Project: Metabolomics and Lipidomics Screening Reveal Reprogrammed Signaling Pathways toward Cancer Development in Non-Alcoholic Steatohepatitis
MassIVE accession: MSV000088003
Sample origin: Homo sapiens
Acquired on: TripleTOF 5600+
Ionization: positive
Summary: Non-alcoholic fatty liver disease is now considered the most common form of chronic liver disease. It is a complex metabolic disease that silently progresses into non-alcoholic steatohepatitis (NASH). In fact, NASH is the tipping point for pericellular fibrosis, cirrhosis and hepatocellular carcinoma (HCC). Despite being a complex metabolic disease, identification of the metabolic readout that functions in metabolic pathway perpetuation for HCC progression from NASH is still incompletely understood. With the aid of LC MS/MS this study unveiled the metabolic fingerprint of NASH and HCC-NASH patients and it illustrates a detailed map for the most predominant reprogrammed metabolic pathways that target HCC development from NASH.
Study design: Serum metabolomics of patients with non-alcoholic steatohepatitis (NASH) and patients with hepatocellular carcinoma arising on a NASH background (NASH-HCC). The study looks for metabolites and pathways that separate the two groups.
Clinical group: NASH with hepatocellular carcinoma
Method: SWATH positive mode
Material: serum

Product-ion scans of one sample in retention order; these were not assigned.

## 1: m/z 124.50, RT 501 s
Product m/z;Abundance
118.084;1.000
58.064;0.718
59.048;0.266
65.038;0.237
59.071;0.197
73.065;0.168
72.079;0.126
121.028;0.125
91.054;0.120
92.047;0.101
70.064;0.089
77.039;0.086
108.077;0.081
114.062;0.079
122.093;0.078
67.054;0.077
109.009;0.073
61.030;0.073

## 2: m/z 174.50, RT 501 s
Product m/z;Abundance
149.024;1.000
162.113;0.866
163.037;0.711
161.098;0.445
135.047;0.407
170.095;0.370
156.084;0.310
117.071;0.288
157.097;0.281
73.065;0.258
91.058;0.255
135.110;0.247
93.070;0.246
143.074;0.227
151.115;0.218
84.960;0.213
105.073;0.207
158.095;0.194

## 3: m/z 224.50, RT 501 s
Product m/z;Abundance
105.001;1.000
161.064;0.934
204.106;0.172
143.054;0.141
149.024;0.135
162.066;0.132
205.160;0.109
130.033;0.084
176.038;0.060
115.057;0.056
57.070;0.054
106.004;0.052
58.995;0.047
159.066;0.044
177.053;0.041
165.059;0.041
101.042;0.041
220.186;0.037

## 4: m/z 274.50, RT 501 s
Product m/z;Abundance
149.024;1.000
105.001;0.503
161.063;0.406
272.095;0.292
250.112;0.218
227.073;0.160
162.066;0.120
143.054;0.117
130.034;0.114
150.028;0.106
233.084;0.086
106.999;0.078
205.088;0.076
204.107;0.075
57.070;0.065
251.116;0.062
267.980;0.058
121.030;0.057

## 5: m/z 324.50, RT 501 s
Product m/z;Abundance
316.181;1.000
133.085;0.667
89.058;0.562
273.124;0.476
315.132;0.371
316.680;0.341
219.120;0.249
177.110;0.239
274.111;0.212
305.158;0.211
155.069;0.198
87.043;0.178
261.132;0.177
173.081;0.168
316.131;0.165
294.163;0.164
255.112;0.164
287.144;0.157

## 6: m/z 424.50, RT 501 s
Product m/z;Abundance
413.241;1.000
89.060;0.811
133.087;0.722
405.767;0.624
406.265;0.495
409.189;0.413
396.761;0.393
391.224;0.383
177.112;0.380
416.258;0.354
421.752;0.350
415.260;0.347
399.255;0.346
295.112;0.327
407.165;0.310
405.182;0.309
422.260;0.301
327.202;0.264

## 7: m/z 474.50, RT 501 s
Product m/z;Abundance
461.292;1.000
459.287;0.720
445.120;0.689
461.797;0.582
341.022;0.542
429.092;0.494
453.209;0.421
133.087;0.396
342.020;0.333
250.110;0.321
452.288;0.311
446.128;0.304
472.282;0.302
430.094;0.285
89.060;0.284
455.252;0.279
460.283;0.272
221.085;0.248

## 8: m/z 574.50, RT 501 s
Product m/z;Abundance
547.331;1.000
564.357;0.977
565.361;0.653
569.315;0.544
548.333;0.507
133.085;0.422
177.112;0.293
566.362;0.250
89.060;0.162
570.319;0.159
543.303;0.136
560.326;0.135
549.337;0.112
221.138;0.103
571.341;0.089
572.362;0.088
561.325;0.082
265.166;0.075

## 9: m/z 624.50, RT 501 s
Product m/z;Abundance
604.353;1.000
587.324;0.943
605.358;0.442
588.329;0.418
133.084;0.346
609.310;0.279
177.111;0.202
155.069;0.162
620.887;0.154
89.058;0.147
621.386;0.142
606.361;0.138
613.375;0.125
305.158;0.121
610.183;0.105
349.184;0.105
543.302;0.103
610.311;0.102

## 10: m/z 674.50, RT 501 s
Product m/z;Abundance
669.311;1.000
670.316;0.304
653.339;0.184
671.316;0.178
650.394;0.073
654.346;0.067
672.315;0.049
651.391;0.036
633.364;0.030
656.071;0.022
663.388;0.022
662.365;0.022
656.404;0.021
655.738;0.020
650.747;0.019
655.404;0.016
655.340;0.016
652.384;0.015

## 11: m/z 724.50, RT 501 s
Product m/z;Abundance
713.341;1.000
705.423;0.526
714.351;0.526
721.422;0.512
697.430;0.397
708.413;0.344
722.426;0.344
706.417;0.343
715.342;0.322
704.432;0.317
697.931;0.302
716.417;0.289
711.439;0.271
701.429;0.259
705.930;0.256
709.778;0.234
712.437;0.228
700.431;0.220

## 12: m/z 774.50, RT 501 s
Product m/z;Abundance
761.470;1.000
753.470;0.994
752.967;0.962
758.051;0.779
752.448;0.719
758.387;0.654
757.723;0.646
760.963;0.630
753.969;0.579
766.467;0.551
767.141;0.501
767.472;0.489
754.442;0.486
772.453;0.452
762.449;0.447
766.805;0.440
751.438;0.427
768.459;0.421

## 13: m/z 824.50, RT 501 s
Product m/z;Abundance
808.496;1.000
809.000;0.897
816.494;0.853
810.511;0.827
809.496;0.658
816.999;0.610
817.485;0.532
803.482;0.443
804.481;0.417
807.486;0.391
811.509;0.372
819.403;0.362
812.479;0.342
818.473;0.332
820.483;0.329
814.473;0.327
803.822;0.302
806.457;0.296

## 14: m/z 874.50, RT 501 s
Product m/z;Abundance
864.535;1.000
864.038;0.951
872.540;0.774
872.032;0.741
863.429;0.630
865.036;0.573
871.537;0.334
854.483;0.322
854.984;0.296
855.486;0.290
863.018;0.267
863.526;0.266
865.534;0.256
856.495;0.247
850.506;0.237
870.510;0.234
869.520;0.225
853.493;0.220

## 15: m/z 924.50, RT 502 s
Product m/z;Abundance
919.569;1.000
920.067;0.845
902.501;0.749
920.569;0.718
903.008;0.561
903.512;0.533
910.517;0.521
901.998;0.465
918.538;0.445
921.585;0.442
922.554;0.431
905.550;0.396
911.513;0.382
912.487;0.347
909.523;0.338
909.992;0.338
912.019;0.312
908.521;0.311

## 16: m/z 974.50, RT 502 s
Product m/z;Abundance
959.549;1.000
957.536;0.675
960.562;0.616
958.537;0.555
958.037;0.551
959.039;0.457
965.536;0.435
951.539;0.379
966.558;0.370
950.551;0.327
954.529;0.313
962.553;0.313
967.512;0.290
961.560;0.290
953.561;0.285
966.042;0.278
956.569;0.273
951.056;0.248

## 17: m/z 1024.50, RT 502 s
Product m/z;Abundance
1013.581;1.000
984.089;0.968
1005.564;0.965
1014.055;0.965
983.587;0.940
1006.570;0.828
1014.569;0.765
1013.075;0.704
1007.074;0.649
1021.571;0.606
975.595;0.602
1015.079;0.600
1006.079;0.597
1001.070;0.563
1002.069;0.563
1022.564;0.539
1017.592;0.486
1021.063;0.481

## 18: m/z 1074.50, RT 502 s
Product m/z;Abundance
1058.411;1.000
1054.621;0.753
1059.405;0.676
1070.617;0.563
1071.583;0.551
1055.621;0.483
1056.616;0.423
1071.052;0.366
1071.304;0.300
1069.608;0.287
1061.114;0.244
1061.621;0.224
1069.105;0.195
1072.617;0.181
1068.615;0.179
1062.113;0.177
1071.797;0.172
1060.414;0.166

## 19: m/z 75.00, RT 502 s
Product m/z;Abundance
59.048;1.000
61.029;0.172
53.001;0.133
69.045;0.101
70.063;0.082
60.080;0.073
60.044;0.059
65.034;0.053
57.059;0.044
72.082;0.040
73.061;0.032
53.036;0.031
68.038;0.031
56.050;0.021
55.054;0.021
72.041;0.012

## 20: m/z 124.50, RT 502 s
Product m/z;Abundance
118.085;1.000
58.065;0.745
59.048;0.242
59.071;0.202
65.039;0.201
121.029;0.186
73.063;0.151
77.039;0.149
109.010;0.127
70.063;0.125
122.095;0.117
108.079;0.114
72.082;0.107
56.051;0.086
114.092;0.084
55.053;0.082
105.071;0.080
97.059;0.077

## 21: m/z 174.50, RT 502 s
Product m/z;Abundance
149.025;1.000
162.113;0.771
135.045;0.638
156.083;0.400
105.070;0.344
163.041;0.342
135.101;0.341
128.064;0.332
103.045;0.318
73.064;0.315
172.110;0.298
84.960;0.296
160.100;0.269
107.049;0.256
77.039;0.255
157.092;0.234
119.086;0.232
165.066;0.231

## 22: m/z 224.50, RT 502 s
Product m/z;Abundance
105.000;1.000
161.063;0.883
204.105;0.208
143.052;0.173
205.159;0.162
149.023;0.138
130.031;0.096
220.178;0.084
162.065;0.081
57.070;0.070
219.171;0.056
159.067;0.055
115.057;0.051
176.038;0.048
165.054;0.048
106.004;0.048
77.006;0.044
195.111;0.043

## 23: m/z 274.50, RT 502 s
Product m/z;Abundance
149.023;1.000
104.999;0.756
161.062;0.369
272.091;0.211
250.108;0.141
130.041;0.139
227.070;0.119
150.026;0.117
106.995;0.116
143.055;0.106
162.066;0.071
106.001;0.068
251.113;0.064
57.069;0.060
233.085;0.058
121.027;0.052
147.075;0.049
163.059;0.048

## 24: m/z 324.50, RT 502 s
Product m/z;Abundance
316.179;1.000
133.084;0.592
89.058;0.503
315.135;0.393
273.122;0.353
316.682;0.309
177.112;0.283
241.137;0.217
261.132;0.200
305.155;0.198
155.069;0.189
310.048;0.183
219.122;0.177
274.117;0.164
255.113;0.153
173.079;0.151
287.148;0.141
99.043;0.133

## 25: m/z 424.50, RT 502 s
Product m/z;Abundance
413.240;1.000
133.086;0.935
405.763;0.899
415.254;0.609
89.059;0.482
409.188;0.431
177.113;0.406
396.753;0.354
406.262;0.341
414.239;0.332
399.262;0.298
416.248;0.280
221.085;0.261
413.738;0.255
155.071;0.254
195.119;0.253
412.213;0.242
151.099;0.223

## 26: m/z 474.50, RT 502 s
Product m/z;Abundance
461.297;1.000
341.021;0.952
459.282;0.929
445.125;0.575
461.795;0.503
429.092;0.469
455.247;0.466
453.210;0.436
460.292;0.420
133.086;0.418
342.023;0.351
250.111;0.334
446.124;0.333
89.060;0.323
452.292;0.320
472.285;0.316
453.347;0.296
147.066;0.289

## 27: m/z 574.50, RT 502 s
Product m/z;Abundance
547.331;1.000
564.357;0.926
565.361;0.665
569.316;0.562
548.337;0.459
133.086;0.408
177.112;0.256
566.362;0.256
570.322;0.184
89.060;0.151
560.329;0.142
549.337;0.127
543.301;0.121
571.331;0.114
572.359;0.091
221.138;0.090
561.327;0.069
503.305;0.066

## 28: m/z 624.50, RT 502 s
Product m/z;Abundance
587.329;1.000
604.357;0.929
605.361;0.451
133.087;0.363
609.314;0.352
588.335;0.325
608.391;0.242
177.113;0.190
155.071;0.165
89.060;0.159
613.378;0.145
620.891;0.143
621.389;0.140
606.361;0.139
610.317;0.131
349.187;0.109
305.162;0.109
589.334;0.096

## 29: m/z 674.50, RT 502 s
Product m/z;Abundance
669.309;1.000
670.313;0.328
653.335;0.186
671.315;0.171
654.338;0.079
650.392;0.068
672.316;0.047
651.392;0.037
656.406;0.035
655.735;0.034
656.069;0.033
655.400;0.029
662.354;0.027
633.357;0.026
651.068;0.024
650.738;0.020
663.379;0.018
664.391;0.014

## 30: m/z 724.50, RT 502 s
Product m/z;Abundance
713.336;1.000
705.424;0.544
697.427;0.511
721.429;0.491
706.413;0.444
704.424;0.400
714.354;0.388
712.423;0.386
707.419;0.350
708.408;0.346
715.351;0.333
716.403;0.318
705.930;0.315
701.422;0.302
722.428;0.301
697.930;0.284
709.776;0.271
711.432;0.270

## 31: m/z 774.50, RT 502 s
Product m/z;Abundance
753.460;1.000
761.464;0.842
752.962;0.841
760.958;0.692
753.959;0.560
766.467;0.531
758.047;0.509
766.800;0.502
751.412;0.500
752.442;0.481
767.469;0.479
767.134;0.470
761.949;0.438
757.716;0.427
754.454;0.422
768.459;0.421
758.385;0.402
761.803;0.393

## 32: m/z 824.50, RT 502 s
Product m/z;Abundance
808.504;1.000
809.005;0.771
810.513;0.769
816.503;0.750
809.499;0.637
817.002;0.605
817.494;0.556
811.510;0.444
819.402;0.424
803.487;0.422
804.482;0.413
824.493;0.402
807.485;0.369
812.489;0.361
804.160;0.334
815.499;0.326
809.998;0.270
818.483;0.270

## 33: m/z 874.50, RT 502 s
Product m/z;Abundance
864.540;1.000
872.537;0.931
864.032;0.898
863.429;0.726
872.036;0.688
865.030;0.594
862.509;0.392
854.993;0.331
865.520;0.328
855.506;0.316
854.479;0.312
863.512;0.308
857.464;0.301
864.430;0.297
850.505;0.287
861.464;0.287
863.018;0.281
860.484;0.270

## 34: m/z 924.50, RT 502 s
Product m/z;Abundance
919.559;1.000
920.064;0.961
921.553;0.888
920.564;0.841
903.518;0.735
903.006;0.681
901.994;0.675
902.510;0.662
907.454;0.557
904.536;0.533
921.061;0.489
910.519;0.473
911.036;0.442
916.519;0.427
912.466;0.410
905.546;0.397
921.463;0.391
904.008;0.375

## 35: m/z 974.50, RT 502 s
Product m/z;Abundance
959.543;1.000
957.533;0.664
960.552;0.561
958.536;0.539
958.029;0.533
959.042;0.445
965.528;0.419
966.539;0.325
961.583;0.322
950.550;0.322
953.564;0.317
951.541;0.278
966.042;0.276
952.564;0.269
954.066;0.263
972.556;0.232
962.551;0.231
971.545;0.226

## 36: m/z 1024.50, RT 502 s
Product m/z;Abundance
1013.565;1.000
1002.573;0.922
983.599;0.870
984.098;0.770
1005.585;0.763
1005.070;0.731
1013.071;0.707
1021.554;0.702
1006.083;0.694
1014.054;0.681
975.102;0.662
1006.572;0.608
1022.068;0.606
1015.579;0.560
975.596;0.528
1002.086;0.527
984.584;0.508
995.580;0.495

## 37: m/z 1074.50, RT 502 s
Product m/z;Abundance
1058.404;1.000
1059.400;0.585
1054.617;0.475
1055.621;0.453
1070.617;0.419
1071.568;0.385
1068.600;0.288
1056.603;0.281
1071.293;0.272
1060.394;0.260
1071.051;0.248
1061.624;0.224
1061.110;0.212
1057.603;0.208
1072.624;0.195
1062.118;0.190
1069.592;0.175
1071.795;0.159

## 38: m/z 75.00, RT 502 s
Product m/z;Abundance
59.048;1.000
69.043;0.176
72.078;0.104
61.028;0.103
60.045;0.092
53.001;0.086
61.038;0.066
57.070;0.056
72.042;0.056
65.039;0.046
58.032;0.043
55.055;0.042
67.054;0.039
58.064;0.037
70.043;0.035
70.063;0.035
73.066;0.032
60.078;0.029

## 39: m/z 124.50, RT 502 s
Product m/z;Abundance
118.086;1.000
58.065;0.492
59.049;0.185
59.071;0.173
73.063;0.159
121.027;0.120
114.064;0.103
93.045;0.092
122.096;0.090
65.038;0.084
72.080;0.082
81.068;0.077
91.054;0.070
70.064;0.070
55.053;0.066
107.076;0.063
108.080;0.061
119.089;0.059

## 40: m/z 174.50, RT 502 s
Product m/z;Abundance
162.112;1.000
149.024;0.926
135.045;0.582
163.040;0.558
73.065;0.445
135.105;0.416
120.080;0.408
93.069;0.346
151.110;0.320
147.095;0.305
172.116;0.305
130.076;0.296
143.073;0.286
84.960;0.279
121.027;0.279
170.098;0.275
121.100;0.261
141.960;0.251

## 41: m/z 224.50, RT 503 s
Product m/z;Abundance
104.999;1.000
161.062;0.798
149.022;0.134
204.105;0.134
143.053;0.111
205.157;0.101
130.031;0.073
162.066;0.072
57.069;0.066
165.054;0.062
159.067;0.052
115.055;0.052
58.994;0.048
176.037;0.045
220.182;0.043
217.107;0.042
107.015;0.038
77.004;0.037

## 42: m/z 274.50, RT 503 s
Product m/z;Abundance
149.023;1.000
104.999;0.474
161.062;0.353
250.109;0.211
272.089;0.194
130.049;0.159
150.025;0.132
233.083;0.097
143.055;0.087
257.147;0.086
205.087;0.079
227.070;0.064
251.111;0.057
162.066;0.055
147.076;0.053
106.002;0.052
204.105;0.050
106.994;0.049

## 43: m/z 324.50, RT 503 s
Product m/z;Abundance
316.178;1.000
133.084;0.696
89.058;0.688
315.134;0.442
273.126;0.353
316.681;0.324
219.121;0.285
177.110;0.276
155.071;0.270
287.137;0.240
310.047;0.206
227.118;0.190
301.130;0.183
305.155;0.175
241.136;0.165
87.043;0.164
69.033;0.156
296.180;0.154

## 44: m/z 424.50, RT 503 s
Product m/z;Abundance
133.086;1.000
413.241;0.909
415.260;0.846
89.060;0.815
405.762;0.795
409.188;0.585
399.252;0.505
403.220;0.498
413.739;0.441
421.753;0.436
295.101;0.419
177.112;0.397
410.215;0.394
221.087;0.389
406.262;0.383
414.238;0.348
416.256;0.340
420.228;0.333

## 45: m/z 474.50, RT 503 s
Product m/z;Abundance
461.292;1.000
445.118;0.646
341.015;0.639
459.280;0.639
133.085;0.517
461.796;0.517
453.344;0.500
452.290;0.478
429.088;0.461
460.286;0.453
453.205;0.426
472.279;0.354
250.112;0.329
89.059;0.324
455.257;0.299
447.121;0.283
446.118;0.270
462.143;0.266

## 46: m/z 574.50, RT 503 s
Product m/z;Abundance
547.334;1.000
564.359;0.965
565.363;0.656
569.317;0.532
133.087;0.385
548.340;0.348
566.365;0.236
177.114;0.226
570.320;0.164
89.060;0.148
543.305;0.138
560.328;0.129
549.341;0.090
571.344;0.090
221.139;0.086
561.322;0.082
572.360;0.077
567.365;0.071

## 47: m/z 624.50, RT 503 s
Product m/z;Abundance
608.387;1.000
587.330;0.826
604.355;0.825
591.362;0.543
609.391;0.511
605.363;0.408
133.086;0.390
613.347;0.336
588.335;0.293
177.113;0.233
592.366;0.189
610.390;0.172
89.060;0.147
606.361;0.141
620.892;0.137
155.072;0.123
614.363;0.121
613.716;0.114

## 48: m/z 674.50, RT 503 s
Product m/z;Abundance
669.310;1.000
670.314;0.314
653.337;0.176
671.313;0.174
650.394;0.077
654.338;0.059
672.313;0.049
662.358;0.039
651.399;0.039
656.072;0.037
655.737;0.034
656.405;0.028
650.741;0.026
655.409;0.022
655.338;0.022
633.364;0.021
663.393;0.020
668.401;0.019

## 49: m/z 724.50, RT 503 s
Product m/z;Abundance
713.340;1.000
715.370;0.455
705.422;0.411
721.421;0.411
697.427;0.400
698.423;0.356
706.404;0.344
714.336;0.341
704.419;0.315
709.413;0.298
722.424;0.295
697.928;0.290
700.421;0.281
709.774;0.272
712.423;0.262
716.414;0.262
701.414;0.259
705.925;0.257

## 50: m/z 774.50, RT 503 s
Product m/z;Abundance
753.463;1.000
761.463;0.992
752.961;0.874
767.467;0.691
766.468;0.683
758.384;0.619
760.959;0.598
753.959;0.587
762.463;0.494
758.054;0.491
766.805;0.490
752.449;0.488
767.139;0.488
757.714;0.471
772.447;0.383
768.465;0.382
760.455;0.362
754.453;0.358

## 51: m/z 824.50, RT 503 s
Product m/z;Abundance
808.499;1.000
809.004;0.956
816.500;0.838
810.515;0.784
816.998;0.716
809.500;0.663
811.506;0.563
817.498;0.556
804.480;0.464
812.499;0.393
803.829;0.384
807.487;0.376
824.493;0.372
815.499;0.346
809.991;0.344
820.468;0.325
806.470;0.324
818.482;0.315

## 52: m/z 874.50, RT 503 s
Product m/z;Abundance
864.032;1.000
864.530;0.960
872.533;0.809
872.027;0.779
863.431;0.778
865.039;0.619
850.493;0.430
863.016;0.413
854.467;0.396
855.514;0.333
863.525;0.318
865.536;0.302
865.430;0.300
862.487;0.295
871.530;0.295
871.025;0.274
861.481;0.263
843.527;0.243

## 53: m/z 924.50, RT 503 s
Product m/z;Abundance
920.471;1.000
919.566;0.853
920.069;0.791
902.501;0.572
921.465;0.549
902.002;0.492
903.508;0.488
921.564;0.421
903.001;0.408
921.063;0.396
911.023;0.383
920.571;0.376
907.466;0.359
918.547;0.354
905.538;0.313
906.532;0.294
904.550;0.269
911.529;0.259

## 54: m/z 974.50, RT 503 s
Product m/z;Abundance
959.551;1.000
958.541;0.711
957.535;0.642
960.539;0.617
959.037;0.528
958.050;0.422
961.555;0.389
964.544;0.381
951.047;0.351
965.530;0.319
951.552;0.305
954.500;0.305
967.045;0.295
955.569;0.293
956.541;0.286
966.036;0.283
960.057;0.282
953.070;0.281

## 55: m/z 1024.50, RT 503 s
Product m/z;Abundance
1005.564;1.000
1013.556;0.918
1014.570;0.918
1014.070;0.697
1005.084;0.640
1013.067;0.553
983.597;0.520
1006.085;0.507
1012.571;0.484
1002.582;0.476
984.106;0.465
1022.068;0.419
1001.565;0.415
1021.568;0.406
1007.075;0.396
1003.570;0.378
1004.092;0.354
975.103;0.336

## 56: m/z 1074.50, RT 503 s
Product m/z;Abundance
1058.408;1.000
1054.624;0.761
1059.403;0.717
1070.609;0.594
1055.632;0.573
1071.624;0.427
1056.610;0.305
1069.608;0.303
1068.615;0.288
1060.413;0.274
1071.041;0.247
1072.616;0.213
1053.569;0.201
1039.138;0.187
1062.118;0.183
1057.629;0.182
1061.114;0.178
1062.622;0.173

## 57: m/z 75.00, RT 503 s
Product m/z;Abundance
59.048;1.000
69.043;0.140
60.052;0.120
73.060;0.088
53.002;0.086
72.080;0.071
70.063;0.071
53.039;0.061
60.080;0.054
61.041;0.051
56.050;0.049
61.026;0.040
51.023;0.033
57.032;0.028
55.054;0.028
67.055;0.023
65.037;0.022
54.039;0.020

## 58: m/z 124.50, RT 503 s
Product m/z;Abundance
118.088;1.000
58.065;0.423
59.072;0.226
72.081;0.140
73.064;0.136
121.029;0.113
65.040;0.109
55.055;0.095
69.070;0.087
114.070;0.084
122.097;0.078
91.054;0.062
84.045;0.062
59.049;0.055
70.065;0.053
109.008;0.049
109.072;0.049
115.056;0.045

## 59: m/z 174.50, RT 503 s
Product m/z;Abundance
163.040;1.000
162.112;0.986
149.023;0.830
135.043;0.790
163.120;0.476
73.065;0.473
133.067;0.472
172.110;0.450
111.043;0.424
164.080;0.388
149.113;0.371
155.102;0.333
130.061;0.326
159.079;0.325
135.103;0.322
55.054;0.320
107.049;0.287
142.073;0.284

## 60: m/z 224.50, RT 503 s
Product m/z;Abundance
104.999;1.000
161.062;0.889
204.103;0.177
143.051;0.125
205.158;0.119
149.022;0.117
130.031;0.070
115.055;0.066
162.065;0.066
159.065;0.061
165.057;0.055
58.993;0.052
220.183;0.052
77.003;0.042
101.040;0.038
222.111;0.038
57.069;0.037
176.036;0.037

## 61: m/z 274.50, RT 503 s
Product m/z;Abundance
149.023;1.000
104.999;0.533
161.062;0.335
272.091;0.233
250.109;0.199
130.050;0.162
150.025;0.117
257.144;0.105
162.064;0.097
227.069;0.089
233.083;0.071
205.085;0.071
106.994;0.057
106.001;0.052
251.111;0.051
57.069;0.051
121.027;0.047
143.052;0.045

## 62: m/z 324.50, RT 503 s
Product m/z;Abundance
89.060;1.000
316.183;0.979
133.086;0.964
177.114;0.459
296.185;0.425
273.124;0.325
315.139;0.321
316.682;0.234
317.116;0.228
87.044;0.192
310.044;0.186
287.145;0.182
305.169;0.172
296.686;0.169
219.124;0.165
175.098;0.165
304.697;0.151
155.070;0.148

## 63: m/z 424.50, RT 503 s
Product m/z;Abundance
413.240;1.000
133.086;0.898
415.251;0.793
405.763;0.603
89.060;0.542
403.225;0.524
391.222;0.435
177.112;0.408
421.753;0.335
396.752;0.280
406.763;0.269
411.218;0.264
195.120;0.253
413.741;0.252
399.259;0.245
406.266;0.238
405.173;0.237
409.190;0.223

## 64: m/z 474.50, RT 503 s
Product m/z;Abundance
461.292;1.000
341.017;0.727
445.119;0.695
459.285;0.689
429.087;0.633
461.800;0.535
133.085;0.467
453.335;0.379
446.120;0.351
472.278;0.339
452.291;0.338
460.276;0.331
455.249;0.317
89.059;0.294
453.211;0.294
195.113;0.273
221.085;0.271
250.107;0.244

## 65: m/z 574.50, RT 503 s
Product m/z;Abundance
547.335;1.000
564.360;0.969
565.365;0.655
548.340;0.442
569.317;0.437
133.087;0.405
177.114;0.243
566.366;0.233
89.060;0.166
570.326;0.150
560.331;0.127
549.341;0.120
543.305;0.115
572.364;0.105
221.139;0.088
503.306;0.073
561.326;0.072
571.352;0.070

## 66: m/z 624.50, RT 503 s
Product m/z;Abundance
608.384;1.000
591.360;0.930
609.389;0.700
587.329;0.478
604.354;0.465
592.365;0.415
613.345;0.415
133.086;0.398
177.113;0.292
610.393;0.240
605.361;0.198
588.336;0.141
89.060;0.140
614.349;0.124
593.363;0.105
221.140;0.096
620.889;0.076
155.072;0.070

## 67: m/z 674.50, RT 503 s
Product m/z;Abundance
669.307;1.000
670.313;0.320
653.335;0.190
671.312;0.166
650.395;0.085
654.337;0.063
672.320;0.061
655.366;0.046
651.391;0.045
655.736;0.043
656.399;0.038
656.072;0.036
633.359;0.031
663.388;0.030
650.739;0.029
662.357;0.028
651.067;0.027
667.411;0.022

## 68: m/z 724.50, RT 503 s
Product m/z;Abundance
713.342;1.000
705.416;0.593
721.425;0.541
714.358;0.442
707.406;0.374
715.368;0.358
706.400;0.347
697.429;0.342
719.425;0.283
711.432;0.281
708.412;0.276
704.437;0.270
697.932;0.260
712.430;0.252
710.432;0.242
701.411;0.242
700.420;0.229
703.417;0.221

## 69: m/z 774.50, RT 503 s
Product m/z;Abundance
753.461;1.000
761.466;0.913
752.960;0.826
767.470;0.786
758.388;0.762
752.431;0.653
767.136;0.644
766.465;0.590
766.803;0.582
757.718;0.542
762.458;0.534
751.430;0.522
760.961;0.522
758.048;0.491
753.959;0.478
761.806;0.468
768.452;0.377
770.437;0.361

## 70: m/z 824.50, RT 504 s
Product m/z;Abundance
808.500;1.000
816.498;0.852
809.002;0.845
810.509;0.777
817.001;0.633
809.496;0.632
803.474;0.580
804.495;0.507
811.511;0.485
804.164;0.484
817.501;0.446
807.486;0.396
803.830;0.374
812.491;0.346
818.468;0.343
806.469;0.325
815.497;0.308
822.485;0.292

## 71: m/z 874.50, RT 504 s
Product m/z;Abundance
864.536;1.000
864.035;0.905
872.539;0.897
863.430;0.799
872.032;0.717
865.035;0.547
865.529;0.379
855.489;0.365
863.022;0.352
862.498;0.326
856.492;0.317
871.519;0.313
854.985;0.284
850.516;0.283
874.498;0.282
861.480;0.276
854.490;0.260
851.479;0.256

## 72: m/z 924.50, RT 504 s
Product m/z;Abundance
920.464;1.000
919.564;0.560
921.474;0.430
920.062;0.424
901.999;0.282
902.500;0.277
903.521;0.221
909.519;0.196
910.523;0.195
921.568;0.179
907.447;0.176
903.001;0.171
918.549;0.166
901.519;0.164
910.381;0.160
911.523;0.159
911.004;0.156
910.000;0.153

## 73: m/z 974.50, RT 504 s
Product m/z;Abundance
959.534;1.000
958.535;0.721
957.539;0.576
960.548;0.545
958.033;0.460
961.534;0.421
950.544;0.352
959.038;0.345
964.526;0.340
953.570;0.294
952.509;0.293
972.541;0.285
971.564;0.281
965.523;0.281
956.542;0.253
951.047;0.253
962.567;0.236
967.351;0.232

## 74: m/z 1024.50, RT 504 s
Product m/z;Abundance
1013.564;1.000
1014.073;0.791
1006.070;0.711
1014.562;0.649
1013.072;0.581
1005.073;0.576
1015.584;0.531
1005.573;0.483
1022.062;0.445
1007.571;0.418
983.603;0.386
1022.592;0.372
1006.584;0.363
1021.065;0.339
1009.114;0.337
1015.082;0.321
1012.575;0.310
1004.585;0.308
